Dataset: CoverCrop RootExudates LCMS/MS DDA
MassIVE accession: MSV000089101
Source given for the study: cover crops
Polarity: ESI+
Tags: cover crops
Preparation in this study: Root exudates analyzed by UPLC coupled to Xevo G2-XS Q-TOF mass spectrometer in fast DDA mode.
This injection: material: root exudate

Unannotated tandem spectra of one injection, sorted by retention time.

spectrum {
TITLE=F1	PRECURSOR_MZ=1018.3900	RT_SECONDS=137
m/z | norm. int.
1018.393 | 100
406.213 | 2
560.159 | 2
759.356 | 1
829.273 | 1
127.044 | 1
865.227 | 1
528.159 | 1
865.760 | 1
227.046 | 1
633.671 | 1
727.262 | 1
709.246 | 1
206.081 | 1
315.118 | 1
687.704 | 1
718.361 | 1
858.253 | 1
931.625 | 1
1009.780 | 1
127.037 | 1
229.154 | 1
}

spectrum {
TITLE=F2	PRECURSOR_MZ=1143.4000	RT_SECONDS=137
m/z | norm. int.
307.107 | 100
307.097 | 47
613.191 | 42
451.149 | 33
269.115 | 26
595.168 | 19
145.046 | 18
163.055 | 17
272.078 | 17
412.660 | 16
578.188 | 16
880.334 | 15
885.272 | 14
899.358 | 14
1063.305 | 14
755.266 | 14
870.364 | 14
533.156 | 13
1063.346 | 13
97.029 | 12
756.273 | 12
879.264 | 12
}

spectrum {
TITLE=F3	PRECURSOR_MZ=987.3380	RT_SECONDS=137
m/z | norm. int.
987.323 | 100
519.180 | 11
681.228 | 10
611.222 | 3
682.229 | 3
519.229 | 3
287.142 | 2
642.312 | 2
655.687 | 2
825.275 | 2
521.190 | 2
673.213 | 2
768.236 | 2
591.216 | 2
755.289 | 2
586.697 | 2
520.209 | 2
449.184 | 2
570.204 | 1
826.330 | 1
955.329 | 1
479.179 | 1
}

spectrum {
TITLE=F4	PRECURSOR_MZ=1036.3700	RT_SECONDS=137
m/z | norm. int.
982.272 | 100
307.097 | 90
1020.319 | 71
341.107 | 63
1018.411 | 61
254.071 | 60
376.152 | 60
988.339 | 60
127.043 | 57
982.008 | 56
861.735 | 51
98.069 | 48
561.819 | 46
761.511 | 46
981.960 | 46
377.167 | 44
719.297 | 44
841.290 | 43
980.315 | 41
214.106 | 40
449.180 | 40
626.278 | 40
}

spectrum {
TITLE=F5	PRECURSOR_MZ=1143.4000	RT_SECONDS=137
m/z | norm. int.
1143.387 | 100
307.104 | 78
451.150 | 48
415.131 | 44
1135.367 | 39
1061.361 | 38
433.136 | 35
755.267 | 35
969.346 | 33
613.214 | 31
613.189 | 30
1065.350 | 28
253.071 | 24
611.220 | 23
1136.328 | 22
305.852 | 22
919.289 | 22
145.047 | 21
757.254 | 20
918.332 | 19
957.239 | 19
685.209 | 18
}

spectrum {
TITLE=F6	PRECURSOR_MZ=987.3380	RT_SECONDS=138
m/z | norm. int.
987.324 | 100
519.180 | 20
603.160 | 6
819.834 | 5
681.266 | 4
611.216 | 4
825.282 | 4
606.217 | 3
753.200 | 3
447.160 | 3
681.246 | 3
449.177 | 3
663.228 | 3
826.340 | 3
248.897 | 2
561.212 | 2
572.073 | 2
733.682 | 2
829.283 | 2
612.213 | 2
667.162 | 2
681.212 | 2
}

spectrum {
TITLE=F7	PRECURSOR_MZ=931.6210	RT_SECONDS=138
m/z | norm. int.
931.626 | 100
877.595 | 62
449.178 | 61
713.689 | 42
479.124 | 41
287.124 | 37
866.235 | 37
769.298 | 36
463.200 | 28
823.913 | 27
560.157 | 24
307.104 | 24
877.937 | 23
775.557 | 21
785.754 | 17
450.183 | 16
770.300 | 16
607.228 | 16
778.272 | 15
103.039 | 15
627.210 | 13
673.208 | 13
}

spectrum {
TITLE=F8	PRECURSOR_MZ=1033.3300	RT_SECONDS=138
m/z | norm. int.
867.269 | 100
877.586 | 96
980.308 | 87
713.218 | 73
866.233 | 62
449.183 | 57
877.283 | 55
877.922 | 54
1019.288 | 49
866.765 | 43
925.967 | 43
931.604 | 40
890.359 | 38
979.975 | 35
877.243 | 35
866.725 | 34
979.631 | 34
1019.815 | 32
775.581 | 32
534.135 | 31
460.136 | 29
932.283 | 28
}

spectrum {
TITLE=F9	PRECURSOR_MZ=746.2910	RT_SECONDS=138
m/z | norm. int.
728.301 | 100
441.157 | 33
441.138 | 16
260.152 | 14
422.199 | 11
566.194 | 11
585.212 | 11
441.173 | 9
589.681 | 7
738.729 | 7
404.200 | 7
729.294 | 6
423.141 | 6
567.248 | 6
261.166 | 6
698.251 | 6
242.155 | 5
477.177 | 5
596.858 | 5
277.088 | 5
279.096 | 5
382.119 | 5
}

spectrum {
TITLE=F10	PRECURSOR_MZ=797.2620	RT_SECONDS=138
m/z | norm. int.
797.252 | 100
185.091 | 85
347.139 | 21
145.050 | 13
491.190 | 13
186.112 | 10
329.137 | 8
486.453 | 8
792.936 | 8
293.145 | 7
653.239 | 6
653.214 | 5
250.153 | 5
603.214 | 5
716.316 | 4
307.103 | 4
567.150 | 4
229.070 | 4
716.221 | 3
478.215 | 3
716.726 | 3
167.083 | 3
}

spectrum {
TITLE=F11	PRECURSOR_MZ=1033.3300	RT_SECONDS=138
m/z | norm. int.
1033.322 | 100
979.622 | 41
979.959 | 37
980.276 | 26
877.951 | 25
714.206 | 23
877.600 | 23
85.034 | 19
931.282 | 19
931.937 | 16
939.279 | 16
932.280 | 16
645.190 | 15
145.056 | 14
877.916 | 14
979.305 | 13
713.215 | 13
173.042 | 13
633.171 | 12
866.278 | 12
917.324 | 12
262.163 | 11
}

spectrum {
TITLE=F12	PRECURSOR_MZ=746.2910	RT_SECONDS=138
m/z | norm. int.
746.302 | 100
728.295 | 45
441.151 | 25
729.293 | 19
260.149 | 10
422.202 | 9
729.325 | 8
279.093 | 6
585.204 | 6
242.138 | 5
342.098 | 4
404.196 | 4
260.167 | 4
408.202 | 3
439.207 | 3
441.130 | 3
343.759 | 3
189.063 | 3
278.120 | 3
422.142 | 3
575.198 | 3
578.708 | 3
}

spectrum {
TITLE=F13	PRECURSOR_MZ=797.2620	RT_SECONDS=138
m/z | norm. int.
185.093 | 100
315.138 | 21
347.140 | 17
294.129 | 15
145.048 | 13
188.061 | 12
307.100 | 11
111.038 | 11
121.081 | 10
491.183 | 10
350.154 | 9
167.081 | 8
329.146 | 8
676.117 | 8
163.057 | 6
635.247 | 6
109.024 | 6
510.204 | 6
635.191 | 6
637.137 | 6
186.099 | 5
329.083 | 5
}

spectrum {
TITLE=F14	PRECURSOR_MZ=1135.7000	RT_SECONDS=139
m/z | norm. int.
1135.690 | 100
1082.016 | 24
939.287 | 20
307.099 | 17
1082.340 | 15
1082.856 | 12
902.787 | 12
931.610 | 12
845.717 | 11
980.314 | 11
468.184 | 10
145.051 | 10
415.123 | 10
1036.856 | 10
1034.295 | 9
756.359 | 9
1090.799 | 9
1092.822 | 9
867.773 | 8
1082.657 | 8
763.558 | 8
848.769 | 8
}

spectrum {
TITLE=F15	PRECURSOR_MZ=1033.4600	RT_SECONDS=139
m/z | norm. int.
1016.327 | 100
145.065 | 84
1033.452 | 83
786.227 | 76
931.605 | 69
499.421 | 68
287.125 | 66
479.136 | 64
1020.293 | 55
919.301 | 52
145.046 | 51
810.552 | 48
1019.785 | 46
271.086 | 44
878.529 | 42
632.682 | 40
809.188 | 39
827.240 | 36
540.874 | 34
728.230 | 34
1009.302 | 34
1016.404 | 32
}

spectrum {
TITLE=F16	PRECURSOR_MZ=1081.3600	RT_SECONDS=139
m/z | norm. int.
613.203 | 100
1081.366 | 94
307.097 | 73
469.163 | 44
928.307 | 29
289.094 | 28
253.071 | 27
145.052 | 22
775.244 | 21
451.149 | 19
614.201 | 19
581.480 | 19
433.129 | 18
559.173 | 17
797.235 | 17
1001.315 | 15
1064.392 | 14
591.224 | 13
928.840 | 13
307.118 | 13
127.043 | 13
452.148 | 12
}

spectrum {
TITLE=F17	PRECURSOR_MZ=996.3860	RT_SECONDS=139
m/z | norm. int.
159.064 | 100
641.226 | 93
321.117 | 84
141.053 | 51
479.178 | 49
996.382 | 44
111.046 | 36
642.232 | 34
159.076 | 30
483.191 | 22
483.174 | 22
447.150 | 20
322.132 | 18
307.108 | 16
429.141 | 15
285.095 | 14
322.117 | 13
430.153 | 12
835.245 | 11
874.656 | 10
253.076 | 10
127.042 | 10
}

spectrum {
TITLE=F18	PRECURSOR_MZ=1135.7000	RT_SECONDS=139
m/z | norm. int.
1034.336 | 100
866.731 | 84
1081.675 | 79
362.143 | 70
307.107 | 67
979.610 | 57
259.080 | 56
866.258 | 56
979.640 | 56
1031.804 | 45
1081.637 | 45
785.750 | 43
559.180 | 36
948.761 | 34
1043.326 | 34
713.187 | 33
982.770 | 33
1081.991 | 33
764.051 | 32
251.097 | 30
719.262 | 30
450.182 | 29
}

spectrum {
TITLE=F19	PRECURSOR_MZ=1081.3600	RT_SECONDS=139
m/z | norm. int.
307.098 | 100
613.201 | 94
307.113 | 90
469.151 | 37
145.047 | 35
614.211 | 30
941.290 | 27
928.794 | 27
547.157 | 26
928.280 | 23
363.074 | 21
919.306 | 20
1001.327 | 20
254.079 | 18
163.060 | 17
511.161 | 17
289.091 | 17
451.177 | 17
308.108 | 16
415.127 | 16
847.278 | 16
929.302 | 16
}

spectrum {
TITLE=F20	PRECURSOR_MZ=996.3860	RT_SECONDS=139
m/z | norm. int.
641.229 | 100
321.115 | 94
159.065 | 47
479.167 | 38
642.232 | 35
159.073 | 28
483.173 | 27
111.047 | 22
996.379 | 22
429.167 | 17
609.212 | 17
127.042 | 17
322.122 | 15
479.183 | 14
591.193 | 13
919.988 | 13
335.141 | 12
448.173 | 12
399.136 | 12
896.456 | 11
461.162 | 11
484.190 | 11
}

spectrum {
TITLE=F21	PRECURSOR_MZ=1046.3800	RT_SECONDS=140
m/z | norm. int.
1046.372 | 100
740.281 | 9
432.162 | 7
577.196 | 6
433.179 | 5
269.121 | 5
433.162 | 5
884.320 | 4
434.174 | 4
576.216 | 4
270.135 | 4
415.164 | 3
191.090 | 3
883.323 | 3
269.109 | 3
398.132 | 3
254.104 | 2
414.177 | 2
270.115 | 2
1028.358 | 2
431.180 | 2
577.216 | 2
}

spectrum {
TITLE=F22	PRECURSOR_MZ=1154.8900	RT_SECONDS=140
m/z | norm. int.
1002.314 | 100
1146.853 | 39
575.204 | 38
1000.825 | 37
1053.392 | 36
271.085 | 30
980.351 | 30
128.048 | 28
848.778 | 28
127.044 | 26
739.282 | 26
1149.659 | 25
265.087 | 22
612.198 | 21
755.264 | 20
1003.338 | 20
1074.792 | 20
449.156 | 20
799.225 | 20
815.579 | 20
447.133 | 19
450.191 | 19
}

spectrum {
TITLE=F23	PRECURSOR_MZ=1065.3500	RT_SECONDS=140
m/z | norm. int.
1065.338 | 100
146.057 | 4
1047.438 | 3
614.465 | 3
451.138 | 3
905.132 | 3
759.231 | 2
434.138 | 2
433.143 | 2
595.195 | 2
635.159 | 2
843.820 | 2
909.116 | 2
452.127 | 2
579.206 | 2
936.302 | 2
683.585 | 2
453.171 | 2
731.623 | 1
579.181 | 1
758.262 | 1
953.750 | 1
}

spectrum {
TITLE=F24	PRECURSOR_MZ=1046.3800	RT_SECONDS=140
m/z | norm. int.
739.295 | 100
431.173 | 72
902.303 | 71
1038.358 | 67
434.169 | 62
413.170 | 60
756.289 | 60
737.260 | 57
615.226 | 53
270.118 | 52
655.261 | 47
884.312 | 47
269.116 | 46
433.166 | 45
720.241 | 45
414.166 | 42
885.301 | 42
432.164 | 41
576.220 | 41
251.097 | 40
740.260 | 38
739.255 | 36
}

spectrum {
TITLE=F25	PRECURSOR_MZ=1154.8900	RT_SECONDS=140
m/z | norm. int.
253.072 | 100
920.788 | 98
1074.849 | 91
957.292 | 64
307.115 | 62
329.089 | 62
798.226 | 62
755.267 | 57
1083.317 | 57
1094.311 | 57
1145.896 | 57
750.581 | 55
808.235 | 55
776.750 | 53
865.609 | 53
1073.827 | 53
1143.367 | 53
797.221 | 51
896.228 | 51
915.323 | 51
1084.379 | 51
1059.346 | 49
}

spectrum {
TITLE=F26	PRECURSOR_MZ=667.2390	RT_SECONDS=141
m/z | norm. int.
199.109 | 100
361.157 | 16
145.050 | 11
362.163 | 8
185.093 | 8
397.162 | 6
506.202 | 5
200.111 | 5
505.193 | 5
343.141 | 5
251.011 | 4
633.139 | 4
479.120 | 3
287.128 | 3
360.014 | 3
197.099 | 3
127.037 | 3
320.064 | 3
343.164 | 3
410.095 | 3
244.133 | 3
71.051 | 3
}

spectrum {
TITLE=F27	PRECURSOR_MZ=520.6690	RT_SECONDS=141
m/z | norm. int.
244.157 | 100
329.085 | 11
245.161 | 10
182.022 | 8
329.073 | 8
117.057 | 7
406.206 | 6
226.091 | 6
167.040 | 6
367.763 | 5
180.017 | 4
430.227 | 4
339.120 | 4
407.197 | 4
325.141 | 4
361.115 | 4
185.050 | 4
491.139 | 4
359.186 | 4
492.128 | 4
313.030 | 4
91.042 | 3
}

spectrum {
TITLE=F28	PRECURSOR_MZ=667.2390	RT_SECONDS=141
m/z | norm. int.
199.109 | 100
554.694 | 24
667.237 | 22
505.203 | 16
394.176 | 13
343.151 | 13
362.161 | 12
109.084 | 12
185.090 | 10
173.099 | 10
632.672 | 10
505.225 | 9
578.962 | 8
111.041 | 7
271.059 | 7
635.182 | 7
656.192 | 7
97.026 | 6
242.083 | 6
343.113 | 6
461.084 | 6
463.127 | 6
}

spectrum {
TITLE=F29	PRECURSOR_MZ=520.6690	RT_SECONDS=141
m/z | norm. int.
244.155 | 100
329.085 | 35
406.207 | 30
162.077 | 16
245.156 | 8
142.131 | 6
222.033 | 6
491.186 | 5
414.197 | 5
127.040 | 5
470.196 | 5
144.068 | 5
97.029 | 4
323.108 | 4
130.047 | 4
163.080 | 4
222.084 | 4
491.133 | 4
362.112 | 4
407.202 | 4
173.044 | 4
145.051 | 3
}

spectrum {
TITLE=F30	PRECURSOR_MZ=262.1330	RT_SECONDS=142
m/z | norm. int.
226.145 | 100
144.067 | 64
244.160 | 49
127.042 | 32
98.058 | 28
126.055 | 28
81.036 | 19
85.028 | 19
126.062 | 19
112.113 | 18
244.149 | 16
193.070 | 16
85.033 | 15
144.058 | 14
60.049 | 13
157.083 | 12
142.126 | 11
137.075 | 10
103.037 | 10
113.113 | 10
145.047 | 10
60.046 | 9
}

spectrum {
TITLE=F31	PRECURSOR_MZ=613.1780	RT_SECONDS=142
m/z | norm. int.
145.050 | 100
127.039 | 61
163.059 | 12
307.100 | 9
253.071 | 8
271.079 | 7
97.031 | 6
146.050 | 5
85.030 | 5
97.025 | 4
553.013 | 4
287.131 | 4
128.046 | 3
385.120 | 3
570.316 | 3
271.112 | 3
514.166 | 3
271.093 | 3
81.037 | 2
247.082 | 2
212.059 | 2
319.350 | 2
}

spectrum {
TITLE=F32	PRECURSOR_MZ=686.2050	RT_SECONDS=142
m/z | norm. int.
269.114 | 100
251.103 | 16
270.119 | 12
686.211 | 10
431.168 | 10
127.040 | 10
431.187 | 9
291.098 | 5
635.177 | 5
453.149 | 4
270.109 | 4
329.087 | 4
380.118 | 4
252.114 | 4
331.068 | 3
61.033 | 3
191.079 | 3
662.207 | 2
145.049 | 2
252.104 | 2
413.148 | 2
605.695 | 2
}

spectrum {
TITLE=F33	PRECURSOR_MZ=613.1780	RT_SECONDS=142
m/z | norm. int.
145.050 | 100
127.038 | 62
307.105 | 26
163.057 | 13
241.075 | 13
253.066 | 12
288.120 | 10
242.080 | 10
289.100 | 9
173.048 | 8
97.028 | 7
433.106 | 7
97.034 | 6
85.029 | 6
289.091 | 6
271.084 | 5
81.036 | 5
595.181 | 5
404.142 | 4
230.073 | 4
69.032 | 4
595.271 | 3
}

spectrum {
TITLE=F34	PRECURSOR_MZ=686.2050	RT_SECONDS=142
m/z | norm. int.
269.112 | 100
251.105 | 30
431.170 | 13
270.115 | 10
270.128 | 8
635.179 | 8
432.180 | 7
252.109 | 6
97.035 | 4
145.051 | 3
677.694 | 3
395.140 | 3
413.152 | 3
185.053 | 3
127.042 | 2
170.052 | 2
605.695 | 2
421.103 | 2
677.202 | 2
433.180 | 2
596.186 | 2
111.042 | 2
}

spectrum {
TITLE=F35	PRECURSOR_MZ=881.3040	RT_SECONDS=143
m/z | norm. int.
269.116 | 100
431.169 | 71
413.160 | 41
269.105 | 39
575.205 | 34
881.307 | 33
251.103 | 27
432.170 | 22
737.276 | 21
270.117 | 13
557.194 | 9
575.238 | 9
872.768 | 7
873.306 | 7
145.054 | 7
127.040 | 7
539.203 | 6
719.249 | 6
576.217 | 6
864.272 | 6
270.104 | 5
863.313 | 5
}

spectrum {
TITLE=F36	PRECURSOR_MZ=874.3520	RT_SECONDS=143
m/z | norm. int.
874.354 | 100
856.358 | 3
856.328 | 2
857.349 | 2
404.192 | 2
774.973 | 2
391.148 | 2
857.298 | 2
388.046 | 2
406.206 | 2
244.151 | 1
664.255 | 1
253.081 | 1
843.221 | 1
632.178 | 1
838.334 | 1
577.167 | 1
550.244 | 1
550.265 | 1
713.798 | 1
568.274 | 1
636.257 | 1
}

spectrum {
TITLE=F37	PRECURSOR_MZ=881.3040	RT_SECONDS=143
m/z | norm. int.
269.112 | 100
881.298 | 97
431.172 | 86
251.103 | 38
575.210 | 36
413.161 | 33
269.127 | 31
737.268 | 23
576.210 | 22
863.305 | 19
557.201 | 19
432.170 | 16
719.261 | 14
864.274 | 13
528.301 | 11
575.241 | 10
719.238 | 9
413.142 | 8
127.038 | 7
251.117 | 6
253.061 | 6
270.108 | 5
}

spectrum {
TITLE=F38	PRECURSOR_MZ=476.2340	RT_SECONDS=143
m/z | norm. int.
314.206 | 100
315.206 | 16
244.156 | 5
315.225 | 3
315.185 | 3
296.196 | 2
279.170 | 2
}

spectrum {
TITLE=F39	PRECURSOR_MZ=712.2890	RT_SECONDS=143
m/z | norm. int.
712.299 | 100
406.206 | 61
244.154 | 14
407.208 | 9
550.249 | 2
245.156 | 1
226.143 | 1
}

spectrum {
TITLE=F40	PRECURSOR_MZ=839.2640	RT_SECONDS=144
m/z | norm. int.
269.114 | 100
839.268 | 43
431.169 | 30
251.105 | 23
270.116 | 12
830.771 | 11
145.053 | 10
575.211 | 7
432.164 | 5
758.741 | 5
127.035 | 5
432.185 | 5
127.042 | 4
252.109 | 4
413.153 | 4
758.779 | 4
831.296 | 4
798.224 | 4
146.057 | 3
145.047 | 3
759.221 | 3
831.250 | 3
}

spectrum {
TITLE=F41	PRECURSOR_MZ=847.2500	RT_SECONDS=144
m/z | norm. int.
847.252 | 100
269.111 | 8
541.154 | 7
694.202 | 5
251.107 | 4
613.188 | 3
632.176 | 3
269.120 | 3
652.160 | 3
431.167 | 2
624.020 | 2
694.188 | 2
118.090 | 2
651.152 | 2
444.546 | 2
775.239 | 2
713.944 | 2
651.123 | 2
777.769 | 2
326.067 | 2
817.794 | 2
109.040 | 2
}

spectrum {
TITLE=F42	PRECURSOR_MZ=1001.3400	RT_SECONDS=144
m/z | norm. int.
1001.338 | 100
127.042 | 5
843.270 | 4
636.193 | 3
293.686 | 2
921.268 | 2
890.017 | 2
629.227 | 2
273.093 | 2
261.101 | 2
287.131 | 2
653.529 | 2
683.151 | 1
869.317 | 1
210.086 | 1
731.723 | 1
242.097 | 1
389.148 | 1
690.678 | 1
833.246 | 1
307.100 | 1
737.230 | 1
}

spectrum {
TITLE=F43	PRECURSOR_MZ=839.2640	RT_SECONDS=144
m/z | norm. int.
269.113 | 100
431.166 | 22
251.101 | 18
270.124 | 15
270.114 | 9
127.038 | 8
413.158 | 8
145.049 | 7
431.184 | 7
686.715 | 7
251.115 | 6
678.215 | 6
145.056 | 6
432.169 | 6
758.738 | 5
335.107 | 5
127.044 | 5
686.203 | 5
687.225 | 5
452.825 | 4
163.068 | 4
91.037 | 4
}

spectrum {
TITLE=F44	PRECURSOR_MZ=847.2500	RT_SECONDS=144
m/z | norm. int.
847.260 | 100
251.099 | 13
652.158 | 7
694.190 | 6
269.114 | 6
815.650 | 5
632.670 | 5
694.231 | 4
806.308 | 4
270.112 | 4
379.095 | 4
673.267 | 4
271.092 | 4
827.159 | 4
569.150 | 3
440.938 | 3
413.162 | 3
269.104 | 3
625.199 | 3
838.275 | 3
308.104 | 3
389.125 | 3
}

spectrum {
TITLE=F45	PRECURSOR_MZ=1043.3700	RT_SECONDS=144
m/z | norm. int.
431.169 | 100
575.207 | 62
737.262 | 41
269.109 | 33
269.121 | 27
738.269 | 25
881.310 | 22
413.151 | 18
882.317 | 11
432.165 | 9
432.187 | 9
270.115 | 7
576.203 | 7
755.272 | 6
738.291 | 5
414.162 | 5
1026.368 | 5
882.275 | 5
446.465 | 5
163.057 | 5
719.246 | 4
1026.339 | 4
}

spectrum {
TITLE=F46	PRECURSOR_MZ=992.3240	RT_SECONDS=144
m/z | norm. int.
269.113 | 100
431.164 | 55
992.333 | 43
839.262 | 26
839.771 | 23
251.102 | 18
260.229 | 14
758.247 | 13
432.179 | 11
635.197 | 11
307.104 | 10
253.066 | 9
941.299 | 8
145.063 | 8
414.162 | 7
308.110 | 7
738.243 | 7
145.051 | 7
797.218 | 7
770.573 | 7
127.038 | 7
385.116 | 6
}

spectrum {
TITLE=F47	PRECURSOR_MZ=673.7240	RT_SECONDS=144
m/z | norm. int.
244.154 | 100
521.201 | 35
635.168 | 15
329.086 | 13
520.687 | 13
376.894 | 12
229.097 | 11
367.145 | 11
97.030 | 10
364.109 | 10
406.213 | 9
636.193 | 9
145.046 | 9
593.222 | 9
632.711 | 9
}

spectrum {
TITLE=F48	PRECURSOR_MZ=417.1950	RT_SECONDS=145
m/z | norm. int.
255.171 | 100
173.094 | 100
137.068 | 10
174.103 | 6
155.088 | 6
155.080 | 6
174.095 | 5
321.194 | 5
327.188 | 4
351.223 | 4
132.071 | 3
179.080 | 3
254.172 | 3
399.114 | 3
357.068 | 3
271.186 | 3
353.141 | 2
335.162 | 2
371.137 | 2
175.042 | 2
300.130 | 2
409.407 | 2
}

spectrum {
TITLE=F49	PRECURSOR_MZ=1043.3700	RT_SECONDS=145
m/z | norm. int.
431.166 | 100
269.114 | 59
881.307 | 25
737.265 | 24
575.220 | 18
575.199 | 14
738.260 | 13
413.151 | 11
1025.338 | 10
738.282 | 8
576.221 | 8
307.106 | 8
251.104 | 7
719.254 | 7
432.167 | 6
863.317 | 5
251.119 | 3
576.651 | 3
882.328 | 3
593.200 | 3
575.177 | 3
899.305 | 3
}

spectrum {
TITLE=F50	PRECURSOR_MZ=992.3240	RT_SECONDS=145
m/z | norm. int.
992.314 | 100
431.166 | 67
269.113 | 50
839.275 | 24
269.126 | 20
840.274 | 16
943.272 | 15
145.050 | 15
251.102 | 14
737.279 | 13
758.247 | 13
839.790 | 13
576.216 | 11
271.090 | 10
941.258 | 9
839.773 | 9
606.189 | 8
758.223 | 8
307.109 | 8
737.249 | 8
912.284 | 8
848.181 | 7
}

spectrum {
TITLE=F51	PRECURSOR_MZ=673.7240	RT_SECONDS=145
m/z | norm. int.
244.157 | 100
329.087 | 50
520.689 | 31
406.196 | 28
162.079 | 20
521.184 | 19
368.145 | 17
245.166 | 16
205.087 | 15
}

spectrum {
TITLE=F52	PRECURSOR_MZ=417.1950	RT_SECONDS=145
m/z | norm. int.
255.171 | 100
173.094 | 57
256.174 | 18
155.081 | 11
137.072 | 9
281.118 | 3
84.052 | 2
197.099 | 2
303.138 | 2
210.972 | 2
351.210 | 2
363.430 | 2
155.090 | 2
169.042 | 2
291.062 | 2
237.063 | 2
399.199 | 2
192.101 | 1
246.145 | 1
399.212 | 1
188.105 | 1
327.195 | 1
}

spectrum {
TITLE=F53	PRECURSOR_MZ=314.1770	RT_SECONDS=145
m/z | norm. int.
261.159 | 100
219.152 | 62
279.166 | 46
296.197 | 35
243.151 | 30
249.164 | 27
279.178 | 24
233.166 | 19
297.182 | 19
262.162 | 18
237.163 | 17
278.190 | 12
177.136 | 12
251.177 | 11
205.176 | 10
280.171 | 9
220.151 | 9
236.175 | 7
262.173 | 6
280.183 | 6
222.160 | 5
222.172 | 5
}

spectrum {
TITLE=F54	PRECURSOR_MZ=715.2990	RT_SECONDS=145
m/z | norm. int.
715.308 | 100
407.211 | 22
408.213 | 20
409.215 | 11
406.207 | 9
244.153 | 5
409.235 | 3
245.158 | 3
408.234 | 3
246.164 | 2
244.163 | 2
247.161 | 1
552.266 | 1
625.259 | 1
553.269 | 1
129.049 | 1
410.211 | 1
429.133 | 1
229.162 | 1
145.071 | 1
532.246 | 1
554.264 | 1
}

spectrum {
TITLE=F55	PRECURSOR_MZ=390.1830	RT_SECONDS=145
m/z | norm. int.
244.153 | 100
144.066 | 31
162.086 | 13
167.030 | 13
245.154 | 11
111.049 | 9
162.075 | 8
142.124 | 5
245.163 | 5
226.149 | 5
372.208 | 5
127.059 | 5
290.121 | 4
355.200 | 4
233.070 | 3
112.109 | 3
189.064 | 3
163.090 | 3
209.143 | 3
145.072 | 3
288.054 | 3
108.047 | 3
}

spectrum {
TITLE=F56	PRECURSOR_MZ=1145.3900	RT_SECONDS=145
m/z | norm. int.
431.165 | 100
737.269 | 61
431.179 | 56
432.182 | 49
686.231 | 40
533.212 | 38
1065.321 | 30
145.053 | 28
958.419 | 27
613.193 | 27
941.284 | 26
576.217 | 26
413.146 | 25
575.223 | 23
575.205 | 21
635.198 | 21
703.225 | 21
992.308 | 21
1136.356 | 21
1137.860 | 20
596.207 | 20
1014.764 | 20
}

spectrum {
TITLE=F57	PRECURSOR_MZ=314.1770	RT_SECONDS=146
m/z | norm. int.
279.171 | 100
261.162 | 98
219.151 | 41
296.199 | 29
243.149 | 27
278.189 | 17
236.173 | 15
297.188 | 15
233.164 | 15
280.172 | 14
262.161 | 13
219.141 | 12
251.175 | 12
237.165 | 12
243.162 | 11
237.154 | 11
249.165 | 11
266.191 | 10
235.148 | 9
297.199 | 9
177.138 | 8
133.072 | 8
}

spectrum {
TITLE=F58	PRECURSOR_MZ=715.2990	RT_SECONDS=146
m/z | norm. int.
715.309 | 100
408.214 | 25
407.216 | 14
409.213 | 13
406.205 | 11
407.201 | 6
244.160 | 5
245.156 | 3
246.160 | 3
245.168 | 2
244.146 | 1
635.203 | 1
553.255 | 1
410.215 | 1
697.304 | 1
648.769 | 1
325.084 | 1
552.251 | 1
247.157 | 1
}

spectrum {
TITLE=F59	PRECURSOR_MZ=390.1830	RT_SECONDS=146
m/z | norm. int.
244.154 | 100
245.159 | 13
254.108 | 11
144.067 | 11
163.045 | 10
226.156 | 8
129.053 | 8
227.102 | 7
244.082 | 7
244.058 | 6
174.092 | 6
186.078 | 6
257.058 | 6
109.081 | 5
362.141 | 5
230.055 | 5
162.073 | 5
58.066 | 5
100.987 | 5
251.034 | 4
294.155 | 4
332.049 | 4
}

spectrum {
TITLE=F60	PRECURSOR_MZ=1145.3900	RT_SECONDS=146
m/z | norm. int.
1145.397 | 100
269.116 | 92
1091.642 | 66
431.174 | 55
941.278 | 36
734.280 | 35
431.153 | 34
820.696 | 30
384.206 | 27
635.184 | 27
1064.821 | 25
719.275 | 24
253.070 | 23
432.184 | 23
1103.333 | 23
556.199 | 22
797.225 | 22
681.282 | 21
1098.979 | 21
840.278 | 21
867.961 | 20
808.270 | 19
}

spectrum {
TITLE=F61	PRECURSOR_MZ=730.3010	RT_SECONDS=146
m/z | norm. int.
712.299 | 100
730.309 | 41
406.206 | 38
713.304 | 31
407.213 | 6
244.152 | 5
244.167 | 1
714.311 | 1
}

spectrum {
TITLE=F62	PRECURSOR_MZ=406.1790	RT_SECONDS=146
m/z | norm. int.
244.154 | 100
144.066 | 21
245.157 | 9
162.074 | 9
103.040 | 3
126.059 | 3
226.147 | 2
142.122 | 2
162.085 | 2
388.197 | 2
226.135 | 2
127.040 | 2
97.030 | 1
245.170 | 1
242.149 | 1
227.145 | 1
}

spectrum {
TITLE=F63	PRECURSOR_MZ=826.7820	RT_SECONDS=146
m/z | norm. int.
826.784 | 100
244.163 | 1
}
